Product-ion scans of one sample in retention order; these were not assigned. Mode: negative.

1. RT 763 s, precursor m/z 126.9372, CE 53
	124.0930 <28>
	91.9893 <32>
	82.9467 <100>
	59.0076 <20>

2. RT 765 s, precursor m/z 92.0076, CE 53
	71.6785 <100>
	71.3084 <100>
	62.0175 <91>
	61.2581 <88>
	59.0781 <91>

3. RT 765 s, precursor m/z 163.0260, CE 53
	87.5147 <100>
	76.4593 <95>
	57.3947 <92>
	54.6107 <84>
	53.3434 <78>

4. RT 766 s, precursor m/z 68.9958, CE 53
	61.2214 <100>
	51.1629 <65>

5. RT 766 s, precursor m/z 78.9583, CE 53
	78.9597 <100>
	75.3607 <29>

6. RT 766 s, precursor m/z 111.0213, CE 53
	111.0213 <69>
	106.9891 <11>
	91.9902 <20>
	78.9594 <100>
	70.0876 <11>
	58.9097 <11>

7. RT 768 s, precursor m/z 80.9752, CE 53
	67.0991 <89>
	52.2749 <100>

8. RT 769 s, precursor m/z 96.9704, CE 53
	96.9706 <9>
	78.9595 <100>

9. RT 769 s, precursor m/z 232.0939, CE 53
	115.9224 <18>
	113.0372 <14>
	99.9268 <100>
	85.0414 <9>
	74.0249 <17>
	52.9127 <6>

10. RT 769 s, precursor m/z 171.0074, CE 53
	121.2772 <3>
	79.2868 <3>
	79.2130 <3>
	78.9594 <100>
	66.0892 <3>
	60.3630 <3>

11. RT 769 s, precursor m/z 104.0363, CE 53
	104.0366 <54>
	91.9903 <68>
	78.8692 <13>
	74.0249 <100>
	72.0093 <44>

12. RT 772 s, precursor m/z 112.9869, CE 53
	112.9872 <3>
	91.9918 <2>
	68.9958 <100>

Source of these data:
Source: Mus musculus
Acquired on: Thermo Q Exactive Orbitrap
Time: 4 h after injection
Material: duodenum intestinal content
Treatment: vehicle (saline)
Run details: sample source: Intestinal content; treatment group: Vehicle; chromatography: HILIC; Merck SeQuant ZIC-HILIC (150 x 2.1 mm, 5 µm)
Dataset: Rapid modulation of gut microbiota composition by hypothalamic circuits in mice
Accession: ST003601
